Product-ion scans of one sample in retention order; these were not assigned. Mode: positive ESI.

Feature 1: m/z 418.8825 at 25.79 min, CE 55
<peaks>
383.8384 <100.0>
319.0441 <95.8>
149.5593 <94.7>
133.3318 <90.9>
176.3925 <90.9>
79.8375 <88.2>
160.8057 <85.5>
63.3125 <81.9>
</peaks>

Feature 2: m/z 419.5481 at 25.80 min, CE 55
<peaks>
339.2997 <100.0>
365.3365 <96.1>
355.0762 <94.5>
297.9632 <93.0>
237.2820 <86.8>
206.1298 <86.4>
119.0714 <80.8>
60.9590 <78.0>
</peaks>

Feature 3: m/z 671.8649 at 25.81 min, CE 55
<peaks>
307.2259 <100.0>
279.9799 <85.8>
114.8220 <79.5>
61.4385 <79.4>
52.8587 <64.5>
</peaks>

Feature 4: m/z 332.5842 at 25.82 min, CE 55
<peaks>
77.9422 <100.0>
148.1038 <90.6>
270.1551 <88.8>
79.9879 <79.4>
</peaks>

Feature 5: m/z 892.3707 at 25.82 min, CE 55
<peaks>
198.4068 <100.0>
176.1504 <97.9>
696.2931 <95.0>
678.3285 <92.2>
70.8618 <82.1>
138.3817 <78.9>
67.3178 <75.7>
</peaks>

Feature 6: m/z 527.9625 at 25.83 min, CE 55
<peaks>
401.8897 <100.0>
354.1381 <96.8>
350.7388 <91.9>
333.7452 <90.8>
91.9877 <87.7>
125.0131 <86.5>
156.0687 <81.2>
</peaks>

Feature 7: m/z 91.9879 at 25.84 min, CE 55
<peaks>
56.7471 <100.0>
</peaks>

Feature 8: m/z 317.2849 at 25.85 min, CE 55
<peaks>
227.0503 <100.0>
118.4939 <96.5>
261.2499 <93.9>
191.3264 <91.2>
154.2208 <87.4>
91.9885 <85.4>
78.1300 <84.9>
57.7013 <84.8>
</peaks>

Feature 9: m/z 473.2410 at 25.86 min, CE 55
<peaks>
99.1956 <100.0>
130.0069 <92.1>
143.3882 <85.5>
71.8948 <85.1>
69.3426 <84.5>
84.1881 <83.8>
84.4602 <82.3>
55.4762 <79.8>
77.1040 <77.9>
58.2777 <74.1>
</peaks>

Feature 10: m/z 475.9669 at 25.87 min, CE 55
<peaks>
447.0146 <100.0>
89.9760 <97.3>
219.2747 <88.9>
67.0714 <74.1>
</peaks>

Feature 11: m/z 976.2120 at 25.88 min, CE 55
<peaks>
446.3003 <100.0>
451.4237 <97.3>
493.7371 <93.1>
171.9896 <88.1>
</peaks>

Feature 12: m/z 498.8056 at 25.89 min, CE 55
<peaks>
346.5143 <100.0>
97.2685 <82.6>
87.3925 <82.3>
97.6702 <78.6>
87.3223 <71.5>
</peaks>

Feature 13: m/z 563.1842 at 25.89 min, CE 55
<peaks>
181.6797 <100.0>
408.3861 <94.7>
420.5763 <94.4>
119.4759 <91.3>
73.1463 <90.6>
113.9987 <84.7>
363.9414 <82.4>
59.8760 <78.7>
</peaks>

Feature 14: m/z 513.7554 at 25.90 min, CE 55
<peaks>
450.1070 <100.0>
414.4684 <85.9>
444.5144 <83.0>
73.9479 <81.7>
136.0734 <80.4>
498.2719 <78.7>
83.9218 <77.5>
50.0047 <64.5>
</peaks>

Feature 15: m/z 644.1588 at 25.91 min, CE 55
<peaks>
339.9752 <100.0>
312.3469 <97.3>
526.0680 <95.6>
163.8244 <85.9>
196.1521 <83.5>
88.9785 <82.7>
113.0526 <80.4>
53.9328 <75.3>
53.9492 <73.3>
</peaks>

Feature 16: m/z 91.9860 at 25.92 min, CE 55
<peaks>
80.6127 <100.0>
78.3998 <88.9>
67.5128 <85.2>
87.5532 <85.0>
65.3073 <83.5>
83.7994 <82.2>
67.3284 <82.0>
</peaks>

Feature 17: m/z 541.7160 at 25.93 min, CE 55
<peaks>
328.7531 <100.0>
142.8264 <99.7>
495.3210 <94.1>
107.8745 <77.4>
76.9444 <74.8>
74.0720 <74.6>
158.0963 <73.4>
71.0367 <69.9>
</peaks>

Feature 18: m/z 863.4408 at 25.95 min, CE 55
<peaks>
789.7471 <100.0>
294.2626 <94.9>
774.3985 <76.6>
91.9896 <70.5>
208.8316 <68.3>
79.8749 <64.5>
198.0948 <61.0>
72.9584 <60.4>
</peaks>

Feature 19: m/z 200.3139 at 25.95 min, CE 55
<peaks>
114.8698 <100.0>
146.9750 <84.8>
57.9514 <76.6>
90.9581 <70.7>
131.0472 <69.7>
</peaks>

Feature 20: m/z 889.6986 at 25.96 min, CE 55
<peaks>
792.9294 <100.0>
767.8201 <85.4>
387.0458 <85.0>
523.1612 <75.8>
467.3238 <73.7>
462.4271 <71.1>
97.0642 <68.2>
182.9989 <65.5>
</peaks>

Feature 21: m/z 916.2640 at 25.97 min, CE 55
<peaks>
884.8061 <100.0>
298.6916 <84.5>
461.3889 <81.2>
726.6312 <79.8>
488.0815 <77.5>
73.0801 <66.7>
</peaks>

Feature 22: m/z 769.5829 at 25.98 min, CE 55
<peaks>
607.0822 <100.0>
131.5408 <99.2>
583.5052 <91.3>
559.8641 <86.4>
108.4980 <83.9>
102.4209 <80.5>
84.2407 <73.8>
126.6233 <70.8>
</peaks>

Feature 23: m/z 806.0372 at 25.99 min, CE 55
<peaks>
312.9962 <100.0>
517.2070 <99.0>
224.9200 <96.7>
96.2504 <88.0>
70.3095 <86.5>
57.8787 <80.2>
</peaks>

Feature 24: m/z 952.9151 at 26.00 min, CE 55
<peaks>
449.3708 <100.0>
676.7890 <86.6>
605.4552 <86.1>
793.9720 <83.1>
142.0746 <79.4>
386.4632 <78.3>
463.1442 <77.2>
189.0300 <76.0>
456.8172 <67.9>
</peaks>

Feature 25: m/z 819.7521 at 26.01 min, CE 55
<peaks>
760.7807 <100.0>
603.4426 <95.5>
348.0738 <93.1>
622.9899 <91.3>
289.0679 <82.2>
</peaks>

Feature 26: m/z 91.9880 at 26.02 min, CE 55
<peaks>
61.5989 <100.0>
51.0469 <74.6>
</peaks>

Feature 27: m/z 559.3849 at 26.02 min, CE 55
<peaks>
325.3795 <100.0>
391.3645 <90.2>
192.7719 <79.4>
266.0686 <75.4>
183.0432 <75.0>
170.9484 <71.2>
59.0268 <58.0>
</peaks>

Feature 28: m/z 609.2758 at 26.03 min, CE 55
<peaks>
596.5034 <100.0>
465.0961 <89.3>
434.8099 <79.7>
77.9273 <67.3>
</peaks>

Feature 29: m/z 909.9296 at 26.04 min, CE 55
<peaks>
508.4584 <100.0>
788.1565 <77.5>
438.1666 <73.2>
260.1233 <67.4>
94.0961 <66.0>
</peaks>

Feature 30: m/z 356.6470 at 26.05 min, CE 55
<peaks>
288.0360 <100.0>
346.7234 <95.6>
233.9859 <90.4>
63.0761 <73.0>
59.9452 <68.1>
</peaks>

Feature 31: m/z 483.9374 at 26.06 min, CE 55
<peaks>
74.5306 <100.0>
145.3481 <99.2>
204.7395 <97.7>
170.5484 <94.6>
411.3077 <92.8>
223.8257 <92.1>
116.0371 <88.8>
122.6062 <88.0>
100.6842 <85.5>
73.3381 <81.7>
70.4681 <78.4>
</peaks>

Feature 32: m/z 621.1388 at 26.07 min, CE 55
<peaks>
521.9244 <100.0>
596.0028 <91.1>
284.9032 <89.9>
270.3167 <88.1>
402.1535 <88.0>
196.7646 <85.7>
78.0179 <84.9>
396.8797 <81.5>
63.0300 <80.8>
394.2680 <76.6>
247.1194 <73.0>
65.8913 <66.9>
</peaks>

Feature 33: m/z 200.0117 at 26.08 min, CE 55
<peaks>
151.6077 <100.0>
151.6446 <90.3>
105.0797 <89.5>
52.5589 <82.1>
173.5165 <80.2>
57.7432 <78.7>
57.4455 <77.2>
71.2774 <76.6>
81.2936 <73.8>
64.3744 <73.6>
</peaks>

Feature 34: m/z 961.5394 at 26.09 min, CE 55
<peaks>
904.7670 <100.0>
901.3338 <93.2>
225.8344 <88.1>
415.3591 <87.4>
225.8833 <86.2>
414.7645 <85.4>
</peaks>

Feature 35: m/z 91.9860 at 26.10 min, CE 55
<peaks>
91.9860 <100.0>
75.3830 <88.0>
50.9916 <68.5>
54.2635 <64.2>
50.9477 <63.5>
58.3846 <61.7>
53.2701 <61.3>
51.8817 <55.3>
</peaks>

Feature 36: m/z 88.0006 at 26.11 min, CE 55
<peaks>
75.6889 <100.0>
53.7511 <75.6>
</peaks>

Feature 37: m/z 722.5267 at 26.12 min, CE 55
<peaks>
580.8008 <100.0>
344.3839 <99.6>
157.0995 <94.8>
194.2410 <89.1>
</peaks>

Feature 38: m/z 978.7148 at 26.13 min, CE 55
<peaks>
336.6784 <100.0>
415.1977 <94.6>
748.1102 <89.0>
416.2088 <85.4>
154.9616 <78.2>
888.2116 <78.2>
592.8242 <73.1>
</peaks>

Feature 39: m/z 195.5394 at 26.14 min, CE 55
<peaks>
134.9438 <100.0>
94.5621 <91.4>
73.4730 <88.6>
</peaks>

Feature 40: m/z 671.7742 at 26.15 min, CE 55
<peaks>
280.2147 <100.0>
63.9443 <97.9>
205.1597 <93.4>
72.9229 <75.3>
</peaks>

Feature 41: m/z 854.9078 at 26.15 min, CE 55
<peaks>
591.2796 <100.0>
444.2331 <93.6>
112.1207 <87.3>
286.1729 <83.2>
753.1974 <81.9>
337.3010 <81.2>
109.9428 <73.8>
59.9770 <63.5>
</peaks>

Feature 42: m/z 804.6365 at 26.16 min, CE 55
<peaks>
310.8432 <100.0>
70.9155 <90.2>
196.0526 <88.6>
336.8305 <85.8>
125.8753 <82.8>
</peaks>

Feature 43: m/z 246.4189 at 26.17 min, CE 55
<peaks>
157.0862 <100.0>
53.9697 <68.3>
63.9789 <66.7>
50.7940 <66.6>
</peaks>

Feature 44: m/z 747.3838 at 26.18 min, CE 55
<peaks>
220.1818 <100.0>
427.9359 <95.7>
165.1358 <92.2>
396.1523 <87.9>
396.9168 <86.0>
60.0678 <74.7>
</peaks>

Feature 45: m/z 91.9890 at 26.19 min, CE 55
<peaks>
85.3590 <100.0>
72.8464 <88.2>
81.1409 <88.2>
57.5930 <84.0>
</peaks>

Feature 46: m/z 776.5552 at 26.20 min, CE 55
<peaks>
201.9649 <100.0>
331.2930 <98.9>
177.0121 <98.1>
73.9757 <83.7>
</peaks>

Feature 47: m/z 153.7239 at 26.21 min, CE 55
<peaks>
78.9719 <100.0>
107.3555 <84.1>
61.0358 <83.8>
63.0860 <76.7>
</peaks>

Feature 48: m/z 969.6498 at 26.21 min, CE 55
<peaks>
689.1212 <100.0>
91.9869 <95.7>
227.9565 <94.6>
145.1434 <81.4>
</peaks>

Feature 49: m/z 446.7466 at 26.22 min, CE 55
<peaks>
301.1817 <100.0>
265.8149 <97.0>
444.9536 <89.6>
99.1125 <82.8>
67.9601 <78.2>
</peaks>

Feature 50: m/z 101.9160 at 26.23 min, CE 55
<peaks>
53.8117 <100.0>
67.8970 <99.8>
</peaks>

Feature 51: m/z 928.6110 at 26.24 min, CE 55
<peaks>
364.2644 <100.0>
737.7107 <98.1>
561.7855 <97.0>
773.4852 <95.9>
325.0013 <94.0>
124.8878 <85.5>
165.8912 <85.2>
127.9881 <81.6>
104.1187 <73.6>
</peaks>

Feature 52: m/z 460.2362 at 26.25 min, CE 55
<peaks>
147.8987 <100.0>
412.2533 <97.7>
179.0991 <95.1>
336.2740 <86.7>
</peaks>

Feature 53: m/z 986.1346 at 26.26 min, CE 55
<peaks>
733.2295 <100.0>
374.3459 <96.7>
425.9115 <85.5>
333.5653 <84.8>
110.2879 <80.2>
127.5435 <79.4>
73.6544 <73.8>
94.5837 <73.8>
92.4397 <69.6>
75.5892 <67.0>
91.2145 <66.0>
</peaks>

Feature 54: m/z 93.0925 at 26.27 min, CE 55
<peaks>
57.8356 <100.0>
83.1705 <81.0>
62.2467 <64.6>
</peaks>

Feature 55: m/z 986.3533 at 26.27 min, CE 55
<peaks>
285.6351 <100.0>
91.1531 <99.5>
</peaks>

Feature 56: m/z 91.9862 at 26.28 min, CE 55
<peaks>
58.3187 <100.0>
76.5807 <83.2>
</peaks>

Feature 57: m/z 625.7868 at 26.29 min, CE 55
<peaks>
563.1714 <100.0>
514.0439 <91.3>
295.7312 <86.0>
76.0852 <71.3>
</peaks>

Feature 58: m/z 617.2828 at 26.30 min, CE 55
<peaks>
466.2265 <100.0>
343.1909 <98.1>
463.5881 <97.8>
128.2659 <92.4>
102.7184 <92.3>
246.2444 <90.5>
59.6649 <86.7>
57.3248 <81.7>
111.4231 <80.8>
99.3700 <77.7>
</peaks>

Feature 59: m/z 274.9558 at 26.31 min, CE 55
<peaks>
141.3340 <100.0>
111.2882 <88.8>
217.8800 <87.9>
140.6068 <87.5>
109.9868 <85.9>
157.0773 <85.2>
115.2444 <83.2>
</peaks>

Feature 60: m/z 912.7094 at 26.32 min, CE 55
<peaks>
425.2676 <100.0>
103.1747 <95.5>
215.4059 <95.2>
246.9633 <93.6>
214.3579 <93.4>
237.1078 <91.3>
64.6374 <86.6>
80.8435 <84.7>
64.6833 <82.3>
</peaks>

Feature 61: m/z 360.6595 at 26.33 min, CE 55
<peaks>
200.0418 <100.0>
96.0559 <96.2>
75.3529 <92.6>
</peaks>

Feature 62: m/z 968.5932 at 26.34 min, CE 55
<peaks>
709.2949 <100.0>
86.3640 <90.8>
86.4467 <87.3>
108.9018 <81.9>
82.2836 <77.4>
77.0982 <66.2>
</peaks>

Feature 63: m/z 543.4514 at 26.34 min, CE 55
<peaks>
475.8427 <100.0>
538.9419 <96.5>
366.8107 <94.0>
65.8844 <77.1>
93.9472 <76.8>
</peaks>

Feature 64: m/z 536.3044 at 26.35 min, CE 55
<peaks>
349.1705 <100.0>
506.0778 <91.7>
338.1522 <90.4>
303.7671 <88.7>
87.8692 <87.9>
182.0484 <86.8>
351.8806 <86.0>
99.1224 <82.4>
54.9544 <70.4>
</peaks>

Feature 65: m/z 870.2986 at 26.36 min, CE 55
<peaks>
374.3563 <100.0>
240.1514 <93.3>
66.6292 <87.9>
251.2909 <86.7>
72.4401 <82.7>
63.4661 <81.1>
139.3753 <76.0>
</peaks>

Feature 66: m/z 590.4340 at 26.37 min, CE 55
<peaks>
453.7683 <100.0>
305.8288 <98.9>
308.9364 <95.8>
443.3263 <95.6>
92.9519 <82.4>
65.0205 <72.4>
</peaks>

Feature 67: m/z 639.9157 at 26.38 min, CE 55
<peaks>
522.3502 <100.0>
187.3076 <91.9>
76.6813 <91.7>
69.8766 <72.5>
60.5360 <71.3>
</peaks>

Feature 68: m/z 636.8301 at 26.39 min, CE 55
<peaks>
477.2112 <100.0>
80.9239 <89.7>
112.5660 <84.8>
56.8162 <69.8>
</peaks>

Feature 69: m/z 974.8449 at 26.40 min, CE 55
<peaks>
572.7473 <100.0>
101.5487 <97.9>
179.8579 <94.0>
403.6874 <92.6>
130.6356 <90.9>
</peaks>

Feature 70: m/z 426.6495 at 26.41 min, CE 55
<peaks>
308.0752 <100.0>
68.8807 <86.9>
50.0328 <80.0>
55.0485 <72.7>
</peaks>

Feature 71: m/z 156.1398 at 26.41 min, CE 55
<peaks>
79.9460 <100.0>
135.6346 <88.7>
70.6380 <88.1>
50.7791 <72.3>
</peaks>

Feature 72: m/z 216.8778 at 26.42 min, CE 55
<peaks>
159.1993 <100.0>
185.2177 <91.8>
50.9564 <88.7>
</peaks>

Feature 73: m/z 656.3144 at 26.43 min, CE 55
<peaks>
193.7770 <100.0>
296.4654 <93.6>
68.4554 <86.8>
58.6840 <84.9>
284.4252 <84.0>
106.1462 <80.9>
51.3198 <79.6>
79.8472 <75.7>
</peaks>

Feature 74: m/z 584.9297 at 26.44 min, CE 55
<peaks>
106.4027 <100.0>
173.3547 <99.8>
93.6434 <99.6>
192.7729 <99.0>
59.5815 <81.3>
</peaks>

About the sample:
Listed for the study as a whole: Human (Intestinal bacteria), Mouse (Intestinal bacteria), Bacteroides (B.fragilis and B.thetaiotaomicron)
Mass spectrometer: Thermo Q-Exactive HF
Study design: Stable isotope-resolved metabolomics of polyamine biosynthesis by gut microbes. Fecal microbes from healthy humans and mice, and single Bacteroides strains, were incubated anaerobically with 13C-labelled inulin. Human and mouse microbiomes are compared.
Sample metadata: treatment: 13C-labelled inulin tracer; time: 24 h; material: microbial cells; method: Fmoc-derivatization-LC-HRMS
Project: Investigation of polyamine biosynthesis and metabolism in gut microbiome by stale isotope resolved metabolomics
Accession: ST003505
